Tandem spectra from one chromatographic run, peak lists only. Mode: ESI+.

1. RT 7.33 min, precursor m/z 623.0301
[245.9318]=7, [274.9348]=9
[289.9461]=7, [329.9705]=8
[351.9627]=11, [352.9285]=6
[393.9755]=25, [411.9892]=8
[413.9777]=18, [415.9760]=14
[455.9168]=5, [455.9836]=22
[456.9911]=6, [457.9824]=8
[475.9946]=27, [476.9811]=6
[477.9862]=40, [540.0057]=100
[541.0004]=7, [558.0100]=50
[602.0162]=5, [623.0298]=89

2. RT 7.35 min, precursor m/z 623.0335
[269.9353]=6, [289.9489]=13
[290.9274]=8, [309.9516]=6
[311.9442]=9, [329.9636]=5
[331.9481]=13, [351.9597]=12
[353.9556]=8, [373.9575]=7
[393.9691]=26, [413.9771]=12
[415.9715]=17, [455.9345]=9
[455.9893]=18, [475.9897]=25
[477.9839]=30, [539.9153]=6
[540.0065]=100, [540.9858]=11
[558.0217]=28, [623.0287]=74

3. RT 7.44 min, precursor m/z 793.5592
[146.9832]=14, [184.0734]=100
[185.0776]=5, [589.5147]=2
[597.4858]=3, [598.4861]=2
[601.5211]=2, [611.4993]=5
[612.5025]=2, [623.4979]=7
[624.5014]=3, [651.5386]=2
[721.4745]=4, [722.4844]=2
[735.4921]=6, [736.5016]=2
[747.4921]=8, [748.4966]=4
[780.5511]=11, [781.5570]=4
[784.5864]=12, [785.5867]=4

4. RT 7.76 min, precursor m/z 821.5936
[146.9823]=8, [164.9955]=2
[184.0743]=100, [185.0775]=6
[623.5029]=3, [624.5079]=2
[627.5414]=2, [649.5165]=11
[650.5160]=5, [747.4965]=4
[748.4949]=2, [761.5034]=2
[773.5101]=12, [774.5124]=5
[775.5201]=2, [806.5694]=11
[807.5773]=4, [810.6024]=16
[811.6050]=7, [812.6105]=3
[818.5648]=2, [821.5975]=2

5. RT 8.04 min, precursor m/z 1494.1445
[184.0746]=100, [185.0744]=5
[198.0886]=4, [732.5202]=4
[732.5623]=5, [733.5692]=3
[734.4365]=4, [734.5663]=57
[735.5703]=30, [736.5583]=6
[748.5743]=5, [749.5845]=3
[758.5630]=5, [760.4520]=5
[760.5850]=67, [761.4408]=3
[761.5897]=27, [762.6006]=7
[774.5812]=4, [1491.1000]=2
[1492.1519]=9, [1494.1576]=47

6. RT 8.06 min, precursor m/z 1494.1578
[184.0750]=100, [185.0777]=4
[198.0901]=4, [730.5326]=3
[731.6105]=4, [732.4641]=4
[732.5507]=7, [733.5696]=6
[734.5752]=53, [735.4193]=3
[735.5721]=29, [736.5676]=7
[748.5931]=4, [749.5823]=4
[756.5522]=3, [758.5645]=6
[760.5837]=66, [761.5896]=31
[762.6036]=8, [774.6089]=4
[1492.1543]=10, [1494.1625]=48

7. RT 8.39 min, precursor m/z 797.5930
[146.9835]=8, [164.9911]=1
[184.0739]=100, [185.0784]=6
[599.5037]=2, [603.5270]=2
[625.5123]=6, [626.5175]=2
[723.4844]=1, [724.4960]=1
[735.5039]=1, [749.5104]=9
[750.5139]=4, [751.5073]=1
[782.5594]=4, [783.5710]=2
[786.6017]=11, [787.6011]=7
[788.6021]=2, [795.5763]=1

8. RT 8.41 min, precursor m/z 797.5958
[146.9844]=9, [184.0744]=100
[185.0770]=5, [186.0777]=2
[599.4960]=2, [603.5308]=2
[604.5406]=1, [625.5193]=6
[626.5157]=3, [723.4922]=2
[749.5127]=9, [750.5140]=4
[782.5692]=5, [783.5698]=2
[786.6045]=15, [787.6070]=6
[788.6043]=2, [794.5591]=2

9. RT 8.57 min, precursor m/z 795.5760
[146.9835]=8, [184.0743]=100
[185.0764]=7, [186.0798]=2
[599.5004]=1, [603.5317]=3
[604.5410]=1, [625.5182]=6
[626.5172]=3, [653.5598]=1
[749.5064]=9, [750.5091]=4
[782.5612]=2, [783.5705]=2
[786.6003]=16, [787.6036]=7
[788.6194]=1

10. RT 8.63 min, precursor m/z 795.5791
[146.9841]=8, [184.0742]=100
[185.0777]=6, [603.5286]=3
[625.5074]=6, [626.5167]=2
[627.5134]=1, [653.5535]=1
[723.4822]=1, [749.5104]=10
[750.5126]=4, [782.5670]=3
[783.5656]=2, [786.5992]=17
[787.6036]=6, [788.6133]=2

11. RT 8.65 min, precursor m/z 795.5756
[146.9845]=9, [184.0747]=100
[185.0763]=5, [186.0791]=1
[603.5275]=2, [604.5314]=1
[625.5173]=6, [626.5115]=2
[653.5495]=3, [723.5006]=1
[749.3881]=1, [749.5108]=13
[750.5110]=4, [751.5214]=1
[782.5693]=3, [783.5746]=2
[786.4725]=1, [786.6003]=16
[787.6027]=8, [788.6064]=2

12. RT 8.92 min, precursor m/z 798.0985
[146.9838]=9, [184.0753]=100
[185.0778]=6, [599.5117]=1
[603.5380]=3, [625.5160]=8
[626.5182]=4, [627.5276]=1
[723.5042]=2, [749.5155]=11
[750.5144]=5, [751.5271]=1
[782.5714]=4, [783.5696]=2
[786.5977]=17, [787.6003]=8
[788.6128]=3, [796.5851]=2

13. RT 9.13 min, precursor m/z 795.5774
[146.9832]=13, [184.0742]=100
[185.0784]=5, [599.5021]=2
[603.5319]=4, [604.5298]=1
[625.5158]=9, [626.5126]=4
[723.4949]=3, [724.4891]=1
[737.5032]=1, [749.5066]=12
[750.5104]=5, [751.5278]=1
[782.5662]=9, [783.5681]=5
[784.5810]=1, [786.6002]=18
[787.5993]=7, [788.6026]=2

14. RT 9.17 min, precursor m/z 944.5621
[95.0943]=4, [146.9831]=51
[465.2045]=5, [603.4388]=8
[603.5471]=9, [604.5397]=6
[625.4264]=9, [625.5084]=26
[626.4397]=5, [626.5269]=15
[749.4186]=9, [749.5062]=39
[750.4136]=5, [750.4872]=16
[751.5141]=5, [808.3749]=4
[808.5878]=100, [809.5940]=41
[810.4750]=4, [810.5545]=7
[810.6069]=10, [876.6011]=4

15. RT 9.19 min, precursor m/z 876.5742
[146.9836]=77, [164.9958]=11
[465.2491]=5, [603.5289]=18
[604.5312]=12, [605.5161]=4
[625.3983]=5, [625.5182]=58
[626.5224]=29, [627.5298]=6
[749.3456]=3, [749.5109]=51
[750.5094]=20, [751.5112]=7
[808.3987]=5, [808.4582]=10
[808.5861]=100, [809.4766]=5
[809.5846]=45, [810.5204]=4
[810.5955]=12, [811.6069]=3

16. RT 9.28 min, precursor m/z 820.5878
[146.9852]=29, [184.0755]=100
[603.5362]=8, [625.5117]=16
[626.4778]=8, [627.5233]=6
[637.5205]=5, [649.4967]=11
[649.5214]=12, [650.5221]=8
[651.5435]=6, [749.4821]=17
[749.5206]=20, [750.4962]=6
[761.4708]=6, [773.5073]=9
[774.5267]=9, [808.5072]=8
[808.5835]=48, [809.5893]=22
[810.5892]=10, [820.5858]=19

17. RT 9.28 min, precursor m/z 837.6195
[146.9843]=19, [147.9833]=1
[164.9938]=2, [184.0745]=100
[185.0785]=7, [186.0807]=1
[629.5367]=3, [630.5408]=2
[649.5253]=2, [650.5183]=7
[651.5260]=12, [652.5334]=5
[653.5324]=1, [774.4733]=2
[774.5173]=4, [775.5197]=5
[776.4986]=2, [777.5368]=1
[833.5825]=4, [834.5963]=5
[835.5289]=1, [835.5993]=4

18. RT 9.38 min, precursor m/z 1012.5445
[146.9836]=29, [184.0564]=7
[184.0748]=7, [603.5335]=13
[604.5334]=9, [625.5132]=25
[749.4929]=18, [750.4980]=29
[751.5319]=7, [806.5536]=5
[808.3945]=6, [808.4695]=16
[808.5750]=100, [809.4570]=10
[809.5757]=31, [810.4879]=9
[810.5806]=18

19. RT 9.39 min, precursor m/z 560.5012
[560.3328]=5, [560.4344]=16
[560.4999]=100

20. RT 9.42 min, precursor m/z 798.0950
[146.9834]=19, [164.9923]=2
[184.0745]=100, [185.0782]=5
[186.0836]=2, [599.4908]=2
[603.5303]=4, [625.5148]=12
[626.5210]=4, [723.4978]=5
[724.4946]=2, [737.5077]=3
[749.5078]=14, [750.5174]=5
[751.5189]=2, [782.5672]=11
[783.5614]=6, [784.5743]=2
[786.5975]=15, [787.6035]=10
[788.6171]=3, [796.5872]=5

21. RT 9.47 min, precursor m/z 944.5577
[146.9846]=36, [164.9954]=5
[465.2316]=6, [603.5267]=15
[604.5409]=6, [625.5190]=42
[626.5166]=20, [627.5090]=5
[749.3123]=3, [749.3880]=5
[749.5064]=50, [750.3879]=3
[750.5140]=19, [751.4764]=6
[808.3682]=5, [808.4550]=13
[808.5851]=100, [809.3968]=3
[809.5844]=54, [810.5274]=4
[810.5938]=12, [811.5841]=4

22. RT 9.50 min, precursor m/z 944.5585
[146.9834]=55, [147.9668]=5
[164.9910]=6, [524.2999]=5
[603.5307]=18, [604.5283]=7
[625.5130]=57, [626.5150]=30
[627.5131]=6, [627.5448]=5
[749.3694]=7, [749.4192]=9
[749.5148]=49, [750.4149]=8
[750.5226]=22, [751.5212]=7
[808.4174]=9, [808.5834]=100
[809.4315]=5, [809.5824]=72
[810.5826]=16, [811.5785]=4

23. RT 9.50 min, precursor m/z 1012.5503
[146.9094]=5, [146.9830]=19
[164.9869]=5, [184.0627]=6
[465.2229]=5, [603.4678]=5
[603.5507]=6, [625.5184]=24
[626.5056]=8, [627.5400]=5
[749.4185]=5, [749.4988]=38
[750.5063]=11, [782.5766]=5
[808.5756]=100, [809.5830]=68
[810.5135]=4, [810.5928]=16
[811.5507]=6, [876.5486]=8
[877.5475]=6

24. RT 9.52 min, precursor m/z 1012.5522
[146.9856]=26, [313.2654]=4
[625.4257]=6, [625.5007]=22
[626.5164]=17, [627.5160]=5
[749.4254]=11, [749.5027]=33
[750.5128]=15, [751.5128]=11
[782.5707]=4, [808.4192]=9
[808.4590]=10, [808.5842]=100
[809.3711]=7, [809.5920]=49
[810.5443]=6, [810.5899]=19
[876.5659]=10

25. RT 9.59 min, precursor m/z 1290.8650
[749.5121]=11, [750.5373]=6
[780.5094]=6, [782.5693]=52
[783.5573]=20, [783.6194]=12
[786.5867]=5, [808.4243]=12
[808.5856]=100, [809.3950]=8
[809.4944]=7, [809.5889]=38
[810.5561]=14, [811.5849]=6
[832.5769]=6, [850.5455]=8
[851.5446]=9, [858.5886]=6
[876.4625]=11, [876.5613]=19
[877.5308]=7, [877.5891]=6

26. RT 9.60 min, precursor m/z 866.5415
[146.9836]=100, [164.9955]=17
[184.0512]=8, [184.0733]=12
[600.5053]=9, [603.5056]=7
[604.5361]=9, [625.5114]=45
[626.4586]=8, [626.5015]=11
[627.5204]=13, [723.5097]=8
[737.5072]=7, [749.5094]=35
[750.5106]=20, [796.5746]=7
[808.3550]=7, [808.4536]=12
[808.5750]=53, [809.5781]=43
[810.5277]=9, [810.6035]=12

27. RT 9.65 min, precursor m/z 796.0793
[146.9850]=27, [164.9902]=2
[184.0748]=100, [185.0800]=9
[577.5187]=3, [599.5051]=5
[603.5354]=3, [604.5448]=2
[613.5231]=3, [625.5185]=13
[626.5019]=5, [723.4963]=7
[724.4987]=4, [737.5045]=4
[749.5098]=17, [750.5144]=9
[782.5819]=16, [783.5778]=10
[784.5733]=2, [786.6005]=17
[787.5115]=2, [787.6083]=8

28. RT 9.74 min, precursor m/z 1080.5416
[146.9842]=13, [625.4547]=4
[625.5124]=7, [626.5148]=5
[749.5152]=8, [750.4409]=4
[750.5092]=12, [782.5692]=8
[783.5616]=4, [784.5779]=4
[808.4916]=23, [808.5870]=100
[809.5770]=45, [809.7167]=4
[810.5804]=11, [810.6064]=15
[812.6010]=5

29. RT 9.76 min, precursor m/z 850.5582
[146.9841]=100, [164.9893]=9
[184.0770]=10, [467.2601]=9
[577.5181]=21, [578.5173]=6
[599.5027]=69, [600.4500]=13
[600.5156]=18, [601.5228]=8
[663.5184]=7, [721.4794]=6
[723.3770]=7, [723.4941]=51
[724.4951]=25, [780.5213]=7
[780.5580]=7, [781.5872]=6
[782.5648]=99, [783.4669]=8
[783.5756]=67, [784.5811]=17

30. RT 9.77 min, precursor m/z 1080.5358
[146.9822]=16, [147.9881]=5
[625.4369]=6, [625.4883]=9
[625.5336]=12, [626.5203]=18
[723.5225]=5, [749.5062]=26
[750.5228]=16, [751.5392]=5
[782.5005]=6, [782.5705]=8
[783.5637]=6, [808.4347]=7
[808.4792]=14, [808.5841]=100
[809.4755]=13, [809.5799]=44
[810.5898]=29, [876.4892]=7
[876.5750]=7, [877.5966]=5

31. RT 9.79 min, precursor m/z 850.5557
[146.9837]=81, [164.9829]=4
[184.0723]=7, [467.2527]=7
[577.4801]=10, [577.5271]=16
[578.5228]=4, [597.5020]=9
[599.5007]=41, [600.5031]=18
[664.5435]=6, [723.3907]=8
[723.4330]=13, [723.4901]=36
[724.5026]=20, [725.4387]=5
[725.5115]=6, [780.5522]=11
[782.5720]=100, [783.4953]=9
[783.5684]=40, [784.5748]=14

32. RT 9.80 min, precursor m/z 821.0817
[146.9790]=45, [184.0745]=100
[318.2128]=8, [603.5211]=11
[625.5084]=16, [626.5168]=10
[626.5608]=8, [637.5167]=10
[649.5079]=13, [650.5303]=17
[652.5411]=9, [749.5060]=30
[750.4623]=10, [773.5185]=23
[774.5226]=9, [775.5101]=16
[808.5856]=59, [809.4702]=8
[809.5252]=11, [809.5907]=34
[810.6095]=12, [818.5881]=9

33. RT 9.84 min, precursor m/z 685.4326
[683.4778]=2, [685.4338]=100

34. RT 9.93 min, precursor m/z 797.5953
[146.9845]=23, [184.0746]=100
[185.0783]=3, [599.4688]=4
[599.5060]=5, [603.5392]=4
[625.4702]=4, [625.5178]=9
[626.5236]=8, [723.4969]=9
[724.4935]=3, [737.5105]=4
[738.5223]=3, [749.5099]=11
[750.5125]=5, [751.5198]=3
[782.5722]=19, [783.5747]=8
[784.5840]=3, [786.6060]=15
[787.6073]=8, [797.5972]=5

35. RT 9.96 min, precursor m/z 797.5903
[146.9836]=21, [184.0751]=100
[185.0761]=7, [599.4929]=7
[600.5132]=2, [603.5397]=4
[613.5240]=3, [625.5194]=7
[626.5148]=5, [723.4869]=7
[724.4890]=3, [737.5146]=4
[749.5125]=14, [750.5132]=6
[751.5156]=3, [782.5711]=18
[783.5739]=8, [786.6068]=14
[787.6009]=11, [788.6131]=3
[794.5742]=2, [797.5928]=5

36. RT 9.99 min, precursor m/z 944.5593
[146.9437]=2, [146.9825]=43
[164.9991]=4, [465.2464]=4
[603.5385]=18, [604.5339]=5
[625.5159]=34, [626.5228]=19
[627.5266]=3, [749.5140]=44
[750.4069]=2, [750.5112]=21
[751.5185]=7, [806.5708]=3
[808.5847]=100, [809.3753]=2
[809.4332]=2, [809.5853]=47
[810.5545]=8, [810.6022]=11
[811.5978]=4, [876.5878]=2

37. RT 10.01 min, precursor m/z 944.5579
[146.9496]=3, [146.9841]=45
[164.9928]=3, [524.3122]=3
[603.4543]=3, [603.5385]=12
[604.5352]=5, [605.5302]=2
[625.4011]=2, [625.5166]=31
[626.4410]=3, [626.5208]=16
[627.5266]=4, [749.3302]=2
[749.5082]=42, [750.5089]=14
[751.5176]=5, [808.3845]=3
[808.5809]=100, [809.5820]=39
[810.5784]=10, [876.5823]=2

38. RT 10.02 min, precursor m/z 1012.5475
[146.9819]=16, [603.5310]=8
[604.5115]=4, [605.5057]=2
[625.5154]=15, [626.4441]=2
[626.5188]=8, [749.5073]=31
[750.5173]=13, [751.4756]=3
[751.5298]=3, [783.5576]=2
[808.3810]=4, [808.5781]=100
[809.4411]=2, [809.5887]=51
[810.4830]=3, [810.5916]=18
[811.5804]=2, [876.5750]=4
[877.5517]=2, [877.6046]=2

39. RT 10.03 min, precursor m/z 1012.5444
[146.9828]=16, [603.5388]=8
[604.5433]=4, [625.5092]=17
[626.4678]=4, [626.5063]=8
[749.3940]=2, [749.5070]=28
[750.4310]=3, [750.5167]=12
[751.4659]=2, [751.5186]=2
[782.5743]=2, [783.5502]=2
[808.5782]=100, [809.3859]=3
[809.5837]=55, [810.5061]=3
[810.5911]=17, [811.5831]=3
[876.5690]=7, [877.5675]=3

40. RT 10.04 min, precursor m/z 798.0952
[146.9826]=29, [184.0742]=100
[185.0756]=8, [577.5246]=2
[599.4954]=5, [600.5054]=3
[603.5311]=2, [625.5124]=13
[626.5176]=5, [723.4873]=8
[724.4849]=2, [737.5033]=3
[749.5115]=18, [750.5056]=5
[782.5667]=14, [783.5628]=9
[784.5702]=3, [786.5977]=14
[787.6083]=6, [788.6088]=3
[796.4781]=2, [796.5809]=6

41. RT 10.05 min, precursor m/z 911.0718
[146.9810]=8, [305.9722]=6
[625.5149]=11, [723.3808]=8
[749.3955]=5, [749.5037]=26
[750.5135]=11, [782.5117]=7
[782.5639]=23, [783.5902]=6
[808.5782]=100, [809.4110]=6
[809.4604]=9, [809.5339]=26
[809.5858]=55, [810.5831]=14
[811.4103]=6, [846.5684]=6
[876.5254]=9, [876.5511]=11
[876.6157]=7, [877.5683]=11

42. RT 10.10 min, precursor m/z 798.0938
[146.9831]=24, [184.0277]=5
[184.0740]=100, [185.0793]=5
[577.5144]=3, [599.5003]=4
[603.5279]=4, [613.5103]=3
[625.5169]=9, [626.5231]=4
[723.4957]=6, [724.4940]=3
[737.5099]=4, [749.5115]=16
[750.5131]=7, [782.4793]=4
[782.5685]=17, [783.5640]=8
[786.4952]=3, [786.6017]=16
[787.5992]=8, [796.5839]=9

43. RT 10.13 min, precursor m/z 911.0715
[146.9850]=8, [184.0775]=8
[305.9837]=9, [626.5262]=6
[723.4745]=6, [749.4866]=9
[749.5236]=15, [750.4922]=7
[750.5302]=7, [778.5225]=6
[782.5242]=6, [782.5749]=15
[784.5748]=8, [808.5157]=24
[808.5817]=100, [809.5845]=38
[810.5361]=9, [810.5884]=23
[811.5627]=6, [846.5991]=6
[876.5280]=11, [877.5638]=6

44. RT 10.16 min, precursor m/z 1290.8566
[625.4960]=6, [749.5071]=12
[780.5627]=8, [782.5447]=26
[782.5784]=24, [783.5763]=20
[784.5801]=11, [808.4402]=9
[808.5826]=100, [809.5297]=24
[809.5863]=49, [810.5637]=8
[810.5958]=7, [834.6140]=9
[850.5233]=8, [850.5637]=9
[851.5317]=11, [852.5248]=5
[860.6464]=5, [876.5532]=17
[877.4730]=6, [877.5723]=16

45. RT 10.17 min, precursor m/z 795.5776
[146.9825]=29, [164.9930]=4
[184.0736]=100, [185.0778]=5
[577.5068]=3, [599.5016]=10
[603.5294]=5, [613.5153]=5
[625.5079]=14, [626.5175]=5
[723.4308]=4, [723.4907]=11
[724.4933]=5, [737.4994]=4
[749.5059]=18, [750.5086]=6
[782.5665]=21, [783.5212]=4
[783.5740]=10, [786.6008]=15
[787.5996]=6, [788.5883]=3

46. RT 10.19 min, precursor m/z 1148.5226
[146.9683]=5, [146.9845]=8
[184.0604]=13, [226.0274]=5
[625.4923]=5, [749.5052]=14
[750.5188]=13, [782.5524]=6
[783.5561]=5, [808.3778]=5
[808.5808]=100, [809.5777]=48
[810.5886]=15, [811.5386]=5
[811.5757]=5, [876.5721]=11
[877.5380]=6

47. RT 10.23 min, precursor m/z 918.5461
[146.9581]=8, [146.9845]=68
[184.0760]=5, [526.3319]=7
[577.4391]=6, [577.5157]=11
[578.4667]=5, [578.5309]=5
[599.4097]=9, [599.5002]=23
[600.5079]=8, [723.4082]=9
[723.4942]=43, [724.5103]=12
[725.4822]=10, [780.5148]=11
[781.5527]=6, [782.5688]=100
[783.5768]=35, [784.5409]=13
[784.5787]=14, [808.5676]=6

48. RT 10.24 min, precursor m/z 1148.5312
[146.9828]=17, [184.0717]=7
[625.5242]=13, [749.4567]=12
[749.5137]=15, [750.5209]=8
[782.5550]=10, [783.5807]=6
[784.5670]=5, [808.5863]=100
[809.4182]=7, [809.4921]=9
[809.5849]=37, [810.5674]=15
[811.5818]=6, [855.8750]=5
[876.5828]=14, [877.5552]=7
[878.6080]=7

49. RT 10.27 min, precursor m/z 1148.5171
[146.9749]=5, [146.9855]=7
[184.0784]=8, [357.1847]=5
[625.5347]=7, [723.4834]=5
[749.4371]=6, [749.5203]=8
[750.5348]=6, [751.5235]=9
[808.4486]=11, [808.5742]=100
[809.3969]=4, [809.5943]=47
[810.5933]=13, [834.6126]=4
[876.4910]=6, [876.5721]=18
[877.5529]=8

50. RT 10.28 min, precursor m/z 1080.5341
[625.5313]=3, [749.5076]=8
[750.4725]=3, [782.5796]=4
[783.5826]=3, [806.5687]=3
[808.3463]=3, [808.3914]=3
[808.4366]=4, [808.5811]=100
[809.4154]=3, [809.4581]=6
[809.5839]=43, [810.5772]=9
[811.5765]=4, [832.5891]=3
[876.5724]=19, [877.5757]=8
[878.5774]=4, [944.5423]=5
[944.6011]=2, [945.5517]=3

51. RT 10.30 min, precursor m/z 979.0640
[723.4952]=5, [749.5151]=14
[750.5024]=7, [782.5118]=6
[782.5693]=9, [783.5662]=6
[808.4537]=14, [808.5868]=100
[809.5842]=40, [810.5281]=5
[810.5916]=8, [811.6177]=6
[840.5165]=7, [876.4837]=6
[876.5874]=16, [877.4296]=5
[877.5726]=21

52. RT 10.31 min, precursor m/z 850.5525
[146.9834]=100, [147.9870]=7
[164.9897]=6, [184.0739]=6
[577.5159]=38, [578.5234]=16
[599.5040]=51, [600.5012]=20
[663.5156]=7, [664.5589]=9
[665.5527]=6, [721.4895]=6
[723.4888]=53, [724.4918]=30
[725.5011]=14, [780.5433]=14
[781.5330]=5, [782.4210]=9
[782.4713]=20, [782.5635]=93
[783.5665]=52, [784.5510]=11

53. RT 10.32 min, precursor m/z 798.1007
[146.9842]=22, [164.9963]=4
[184.0746]=100, [185.0741]=8
[591.5287]=3, [599.4772]=4
[599.5100]=4, [603.5240]=4
[613.5148]=5, [625.5148]=12
[626.5075]=6, [723.4786]=9
[724.4948]=3, [737.4911]=5
[749.4382]=3, [749.5074]=19
[750.5165]=7, [782.5688]=19
[783.5684]=9, [786.5984]=18
[787.5967]=5, [796.5859]=12

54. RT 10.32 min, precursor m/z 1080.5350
[146.9835]=16, [603.4689]=3
[603.5234]=6, [604.5350]=4
[625.5178]=9, [626.5248]=4
[627.5159]=3, [749.3211]=2
[749.3851]=3, [749.5031]=19
[750.5074]=9, [782.5660]=4
[783.5889]=3, [808.5815]=100
[809.4553]=5, [809.5853]=55
[810.4766]=2, [810.5762]=11
[811.5967]=3, [876.4980]=3
[876.5458]=5, [877.5708]=3

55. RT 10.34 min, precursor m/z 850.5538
[146.9844]=85, [184.0653]=6
[239.2384]=5, [577.5234]=17
[578.4862]=7, [597.4893]=6
[599.4212]=16, [599.4926]=51
[600.3888]=5, [600.5034]=15
[663.5167]=5, [664.5186]=8
[721.4581]=7, [721.4992]=5
[723.4971]=38, [724.4823]=21
[780.5363]=6, [782.5688]=100
[783.4860]=12, [783.5771]=50
[784.5645]=10, [784.5949]=9

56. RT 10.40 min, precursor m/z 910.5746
[625.4956]=14, [749.5258]=11
[750.5253]=10, [751.5378]=5
[777.0397]=5, [780.5735]=9
[782.4878]=8, [782.5770]=15
[783.5705]=10, [803.5399]=5
[808.4187]=11, [808.5794]=100
[809.4787]=8, [809.5856]=50
[810.6000]=17, [846.6017]=9
[876.5670]=13, [876.6124]=9
[877.5815]=14, [908.5101]=8

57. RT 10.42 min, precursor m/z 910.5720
[146.9837]=11, [228.0100]=5
[524.3128]=5, [625.5101]=13
[626.4809]=9, [724.5012]=7
[749.5139]=27, [750.5160]=14
[782.4545]=5, [782.5759]=21
[783.5817]=6, [805.5490]=5
[808.3658]=6, [808.4659]=15
[808.5815]=100, [809.4672]=8
[809.5937]=52, [810.5790]=18
[876.5693]=8, [877.5775]=8
[878.5906]=6, [908.5250]=10

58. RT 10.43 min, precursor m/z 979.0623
[146.9823]=5, [184.0749]=8
[430.9244]=5, [625.5268]=7
[749.3862]=4, [749.4901]=17
[750.4843]=7, [782.5773]=13
[783.5676]=7, [808.3665]=7
[808.4556]=13, [808.5880]=100
[809.5892]=36, [810.5862]=16
[834.5923]=5, [835.6269]=5
[846.5820]=7, [850.5090]=5
[876.4976]=7, [876.5709]=22
[877.5671]=13, [944.5668]=5

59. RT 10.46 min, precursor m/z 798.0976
[146.9832]=26, [164.9916]=4
[184.0749]=100, [185.0793]=7
[599.4748]=3, [599.5021]=3
[600.4980]=3, [603.5256]=4
[613.5181]=3, [625.5220]=16
[626.5267]=5, [723.4915]=8
[724.5050]=4, [737.5190]=3
[749.5118]=13, [750.5086]=7
[782.5577]=21, [783.5685]=9
[784.5781]=4, [786.6005]=16
[787.6123]=7, [796.5843]=10

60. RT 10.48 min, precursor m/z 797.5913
[146.9829]=21, [164.9979]=3
[184.0747]=100, [185.0762]=6
[599.4898]=5, [600.5021]=2
[603.4948]=2, [603.5353]=4
[613.5154]=3, [625.5106]=12
[626.5114]=6, [723.4924]=9
[724.4957]=6, [737.5015]=5
[749.5093]=12, [750.5146]=6
[782.4905]=3, [782.5674]=15
[783.5779]=7, [786.5953]=14
[787.6047]=7, [788.6071]=3

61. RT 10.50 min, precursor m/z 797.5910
[146.9825]=28, [184.0745]=100
[185.0751]=7, [599.4980]=5
[600.4937]=3, [603.5392]=5
[613.5065]=5, [625.5092]=14
[626.5027]=6, [626.5430]=4
[723.4924]=7, [724.4747]=3
[737.4883]=4, [738.4968]=3
[749.4998]=17, [750.5048]=7
[782.5519]=14, [783.5754]=11
[784.5758]=4, [786.6046]=17
[787.6074]=7, [797.5893]=8

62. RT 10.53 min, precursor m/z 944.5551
[146.9827]=36, [164.9945]=4
[603.5281]=9, [604.4837]=2
[604.5399]=5, [625.5148]=35
[626.4106]=2, [626.5074]=12
[627.5229]=4, [747.4983]=2
[749.3674]=3, [749.5077]=45
[750.5122]=21, [751.5132]=4
[808.2757]=2, [808.3618]=2
[808.5834]=100, [809.4286]=3
[809.5889]=54, [810.5854]=13
[811.5834]=3, [876.5515]=2

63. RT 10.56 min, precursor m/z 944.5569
[146.9826]=38, [164.9910]=2
[465.2431]=3, [603.5316]=8
[604.5403]=5, [625.4096]=5
[625.5140]=33, [626.4135]=2
[626.5107]=14, [627.5329]=3
[749.3590]=2, [749.5085]=45
[750.5112]=19, [751.5128]=6
[808.3510]=3, [808.5813]=100
[809.5886]=52, [810.5076]=4
[810.5900]=15, [811.6080]=3
[876.5870]=2, [877.5801]=2

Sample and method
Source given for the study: animalia
Instrument: maXis
Preparation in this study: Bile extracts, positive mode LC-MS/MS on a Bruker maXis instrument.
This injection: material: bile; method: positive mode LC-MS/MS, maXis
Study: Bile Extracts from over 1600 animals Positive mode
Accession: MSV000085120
